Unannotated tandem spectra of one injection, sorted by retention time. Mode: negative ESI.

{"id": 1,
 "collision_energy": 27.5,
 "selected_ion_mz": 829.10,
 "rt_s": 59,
 "data": [[323.05, 542], [324.05, 124], [340.94, 119], [502.34, 84], [503.02, 430], [504.06, 162], [545.24, 131], [546.33, 67], [587.05, 320], [587.99, 114], [604.83, 224], [605.90, 101], [665.02, 1000], [666.01, 387], [707.22, 96], [708.26, 71], [749.13, 150], [750.24, 143], [766.85, 80], [767.97, 71]]}

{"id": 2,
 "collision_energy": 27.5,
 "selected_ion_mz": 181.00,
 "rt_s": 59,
 "data": [[122.00, 52], [136.86, 55], [137.93, 717], [139.03, 49], [180.96, 1000]]}

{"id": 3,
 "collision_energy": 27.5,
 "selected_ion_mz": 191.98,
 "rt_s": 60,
 "data": [[148.09, 1000]]}

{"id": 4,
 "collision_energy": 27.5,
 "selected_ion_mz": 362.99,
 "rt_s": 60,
 "data": [[181.04, 1000]]}

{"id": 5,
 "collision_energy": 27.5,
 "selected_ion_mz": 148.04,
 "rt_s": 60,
 "data": [[91.89, 6], [94.05, 8], [103.93, 21], [105.88, 6], [118.98, 85], [120.01, 97], [121.03, 15], [128.91, 6], [129.96, 11], [145.85, 7], [147.96, 1000]]}

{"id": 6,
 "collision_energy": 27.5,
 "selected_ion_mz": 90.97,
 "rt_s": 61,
 "data": [[59.02, 83], [70.92, 99], [88.99, 33], [90.90, 1000]]}

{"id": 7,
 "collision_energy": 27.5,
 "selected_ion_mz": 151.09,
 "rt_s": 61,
 "data": [[50.13, 524], [100.05, 424], [151.10, 1000]]}

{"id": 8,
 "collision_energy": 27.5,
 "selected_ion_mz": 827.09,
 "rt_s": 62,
 "data": [[341.07, 107], [383.22, 65], [442.55, 68], [443.16, 44], [485.17, 65], [503.00, 561], [587.00, 115], [665.12, 1000], [707.22, 123], [749.08, 357], [766.94, 226]]}

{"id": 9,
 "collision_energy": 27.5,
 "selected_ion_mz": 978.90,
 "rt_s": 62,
 "data": [[323.09, 76], [665.01, 313], [749.28, 97], [767.27, 56], [827.24, 1000]]}

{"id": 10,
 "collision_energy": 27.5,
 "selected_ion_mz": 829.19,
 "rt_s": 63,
 "data": [[323.14, 193], [324.12, 80], [340.91, 90], [442.74, 64], [485.06, 49], [502.92, 453], [504.05, 374], [545.30, 54], [546.30, 43], [586.90, 126], [587.92, 154], [604.92, 62], [606.03, 67], [665.02, 559], [666.05, 1000], [707.42, 58], [708.32, 83], [749.20, 143], [750.01, 301], [766.94, 112], [768.01, 198]]}

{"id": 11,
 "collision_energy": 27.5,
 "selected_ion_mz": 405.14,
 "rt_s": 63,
 "data": [[150.99, 1000], [272.81, 56], [282.88, 90]]}

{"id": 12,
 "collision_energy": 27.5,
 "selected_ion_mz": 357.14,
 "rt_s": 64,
 "data": [[277.01, 1000], [278.14, 133]]}

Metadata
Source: Rattus norvegicus
MS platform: Thermo Q Exactive Orbitrap
Study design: Study of cerebral metabolite pools in rat brain after acute cocaine injection and after withdrawal following repeated cocaine, compared with controls.
Method: negative mode, reversed phase C18-PFP
Material: brain tissue
Sample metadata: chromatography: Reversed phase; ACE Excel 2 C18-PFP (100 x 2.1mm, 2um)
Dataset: Cocaine administration and withdrawal
